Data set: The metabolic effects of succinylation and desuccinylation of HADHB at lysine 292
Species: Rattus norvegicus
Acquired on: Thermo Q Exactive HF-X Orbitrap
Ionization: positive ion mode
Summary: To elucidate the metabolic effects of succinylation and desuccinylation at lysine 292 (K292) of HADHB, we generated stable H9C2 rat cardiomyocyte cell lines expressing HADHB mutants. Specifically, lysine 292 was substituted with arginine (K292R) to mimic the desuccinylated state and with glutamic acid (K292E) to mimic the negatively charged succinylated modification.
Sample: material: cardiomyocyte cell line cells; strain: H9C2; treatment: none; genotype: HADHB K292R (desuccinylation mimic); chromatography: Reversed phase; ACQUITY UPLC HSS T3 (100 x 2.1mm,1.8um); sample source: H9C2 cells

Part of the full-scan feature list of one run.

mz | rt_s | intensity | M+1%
344.228 | 170 | 5.0e7 | 16
327.201 | 170 | 2.0e7 | 18
349.183 | 170 | 1.7e7 | 15
828.262 | 172 | 1.2e7 | -
621.946 | 172 | 1.1e7 | -
83.061 | 173 | 1.3e8 | -
198.097 | 173 | 5.3e8 | 5
195.088 | 173 | 1.3e8 | 8
431.227 | 174 | 1.3e7 | -
431.027 | 175 | 1.2e7 | 11
388.254 | 181 | 6.1e7 | 19
371.227 | 181 | 1.7e7 | 18
393.211 | 181 | 1.2e7 | 17
432.279 | 190 | 4.8e7 | 22
415.253 | 190 | 1.1e7 | 21
110.021 | 196 | 4.0e7 | -
476.308 | 198 | 3.2e7 | 22
233.095 | 199 | 1.6e7 | 10
111.117 | 201 | 1.2e7 | 8
520.332 | 205 | 1.7e7 | 22
276.127 | 206 | 7.8e7 | 13
472.609 | 211 | 1.0e7 | 79
353.118 | 213 | 6.7e7 | 19
122.061 | 221 | 3.0e7 | 8
83.061 | 233 | 1.4e8 | 5
309.126 | 238 | 3.1e7 | 17
98.984 | 238 | 2.1e7 | -
355.063 | 239 | 1.3e7 | 21
165.102 | 240 | 1.7e7 | 11
218.211 | 244 | 1.5e7 | 14
281.006 | 247 | 5.0e8 | 14
243.088 | 247 | 4.8e7 | 13
83.061 | 248 | 1.5e8 | -
190.071 | 248 | 2.0e7 | 11
333.148 | 250 | 3.3e7 | 14
163.133 | 254 | 5.2e7 | 8
331.206 | 266 | 1.1e7 | 20
152.016 | 274 | 1.9e8 | 8
193.044 | 274 | 1.6e7 | 10
83.061 | 280 | 1.6e8 | -
304.157 | 281 | 1.0e7 | 15
335.106 | 283 | 2.9e7 | 18
160.043 | 283 | 2.7e7 | 6
176.070 | 283 | 1.6e7 | 12
197.081 | 286 | 4.2e7 | 11
472.156 | 289 | 2.5e7 | 24
367.132 | 292 | 1.1e7 | 19
246.243 | 295 | 1.7e7 | 18
188.164 | 295 | 4.4e7 | 11
101.060 | 303 | 1.1e7 | -
102.034 | 307 | 3.6e7 | -
144.138 | 309 | 1.0e7 | -
244.190 | 311 | 9.2e7 | 13
226.180 | 311 | 9.0e7 | 13
266.173 | 311 | 1.5e7 | 14
198.186 | 311 | 1.3e7 | 12
80.050 | 313 | 1.0e7 | -
179.063 | 315 | 1.0e7 | 9
80.050 | 316 | 1.0e7 | -
163.039 | 316 | 1.5e7 | 10
528.237 | 321 | 3.8e7 | 31
246.152 | 322 | 1.9e7 | 13
558.230 | 325 | 1.9e7 | 29
251.128 | 325 | 1.0e7 | -
377.298 | 328 | 2.7e7 | 38
274.274 | 333 | 9.5e8 | 18
322.258 | 333 | 1.3e7 | 21
305.233 | 333 | 1.3e7 | 13
111.021 | 335 | 7.7e7 | -
87.045 | 335 | 1.7e7 | -
318.301 | 336 | 6.1e8 | 20
131.534 | 336 | 2.3e7 | -
230.248 | 337 | 3.4e7 | 17
228.149 | 337 | 3.2e7 | 16
366.286 | 337 | 2.3e7 | 21
205.143 | 337 | 1.5e7 | 15
349.259 | 337 | 1.1e7 | 22
112.018 | 337 | 3.6e7 | -
362.326 | 338 | 1.8e8 | 21
406.352 | 338 | 4.8e7 | 27
199.001 | 340 | 1.2e7 | -
290.270 | 341 | 1.7e7 | 21
450.378 | 342 | 1.1e7 | 26
166.123 | 343 | 1.2e7 | 9
223.116 | 344 | 1.1e7 | 14
322.258 | 344 | 1.1e7 | -
80.050 | 345 | 1.2e7 | 8
228.195 | 346 | 2.0e8 | 13
250.178 | 346 | 1.9e7 | 14
211.169 | 346 | 1.2e7 | 11
229.179 | 346 | 1.1e7 | 12
366.286 | 347 | 1.7e7 | 22
216.196 | 351 | 6.0e7 | 13
158.154 | 352 | 3.4e7 | 11
223.064 | 353 | 4.9e8 | -
288.289 | 353 | 9.7e7 | 19
224.063 | 353 | 8.5e7 | -
264.090 | 353 | 5.1e7 | -
225.060 | 353 | 4.7e7 | -
265.091 | 353 | 1.0e7 | -
248.059 | 354 | 2.7e7 | -
225.042 | 354 | 2.1e7 | 17
250.038 | 354 | 1.6e7 | -
155.143 | 354 | 1.2e7 | -
225.196 | 356 | 9.0e7 | 12
292.234 | 357 | 6.7e8 | 22
291.228 | 357 | 5.1e7 | -
333.260 | 357 | 2.8e7 | 22
366.286 | 357 | 1.7e7 | 25
84.064 | 358 | 1.0e7 | -
842.663 | 358 | 9.4e7 | 77
807.624 | 358 | 4.5e7 | 68
342.191 | 358 | 1.1e7 | 16
91.846 | 358 | 9.9e6 | -
359.288 | 359 | 7.3e8 | 35
377.297 | 359 | 6.4e8 | 38
825.634 | 359 | 4.5e8 | 74
430.346 | 359 | 2.3e8 | 36
358.281 | 359 | 2.0e8 | -
395.308 | 359 | 6.2e7 | 35
376.292 | 359 | 1.9e7 | -
341.279 | 359 | 1.8e7 | 36
91.735 | 359 | 1.3e7 | -
824.628 | 359 | 1.3e7 | -
89.071 | 361 | 1.1e7 | -
83.061 | 363 | 2.1e8 | -
172.170 | 367 | 3.0e7 | 12
366.286 | 367 | 1.0e7 | 18
133.065 | 370 | 1.8e7 | 9
297.134 | 371 | 6.0e7 | 16
302.306 | 371 | 4.4e7 | 20
431.205 | 371 | 1.5e7 | 28
448.231 | 371 | 1.1e7 | 28
415.212 | 373 | 1.5e7 | 25
235.170 | 373 | 1.4e7 | 15
253.181 | 373 | 1.2e7 | 20
327.008 | 377 | 2.9e7 | 11
98.984 | 377 | 1.7e7 | -
140.011 | 377 | 1.3e7 | -
282.279 | 381 | 2.5e7 | 18
300.291 | 381 | 2.3e7 | 20
133.065 | 381 | 2.2e7 | 10
526.317 | 381 | 1.1e7 | -
310.164 | 382 | 7.7e7 | 18
431.205 | 382 | 2.2e7 | 27
178.123 | 382 | 1.4e7 | 16
468.309 | 382 | 6.2e7 | 26
203.107 | 382 | 1.2e7 | -
293.139 | 383 | 2.0e8 | 19
145.065 | 383 | 1.6e8 | 10
163.075 | 383 | 3.3e7 | 10
233.118 | 383 | 3.3e7 | 14
375.330 | 383 | 3.1e7 | 24
205.086 | 383 | 2.5e7 | 12
205.123 | 383 | 1.8e7 | 14
372.313 | 383 | 1.6e7 | 27
315.119 | 383 | 1.5e7 | 15
415.212 | 384 | 3.7e8 | 26
432.240 | 384 | 8.8e7 | 29
135.081 | 384 | 3.5e7 | 10
316.321 | 384 | 2.2e7 | 24
460.271 | 384 | 2.1e7 | 27
437.193 | 384 | 1.4e7 | 34
119.086 | 385 | 5.8e7 | 10
281.138 | 385 | 1.7e7 | 20
91.055 | 385 | 1.4e7 | -
107.086 | 385 | 9.9e6 | -
500.276 | 385 | 1.2e7 | 25
233.110 | 386 | 5.5e7 | 15
191.180 | 387 | 3.7e7 | 18
250.216 | 387 | 3.4e7 | 15
542.322 | 387 | 1.6e7 | 31
180.138 | 388 | 2.9e8 | 12
209.191 | 388 | 8.5e7 | 15
135.117 | 388 | 1.7e7 | 10
153.128 | 388 | 1.4e7 | 12
263.222 | 388 | 3.5e7 | 17
280.249 | 388 | 2.8e7 | 18
253.161 | 389 | 1.6e7 | 15
297.242 | 389 | 1.1e7 | 21
307.247 | 390 | 5.3e7 | 18
324.273 | 390 | 5.2e7 | 19
368.300 | 390 | 3.4e7 | 21
329.229 | 390 | 2.0e7 | 21
285.204 | 390 | 1.4e7 | 16
351.273 | 390 | 1.2e7 | 26
373.255 | 390 | 1.1e7 | 19
398.326 | 390 | 1.5e7 | 30
524.300 | 390 | 1.0e7 | -
233.118 | 391 | 1.1e9 | 16
244.227 | 391 | 2.9e8 | 14
748.526 | 391 | 1.5e7 | -
412.326 | 391 | 1.1e7 | 25
724.524 | 392 | 2.6e7 | -
707.544 | 392 | 2.2e7 | -
494.324 | 393 | 1.1e8 | 28
750.547 | 394 | 3.6e7 | 43
389.344 | 394 | 1.2e7 | 28
703.573 | 395 | 1.8e8 | 44
184.073 | 395 | 1.6e7 | 7
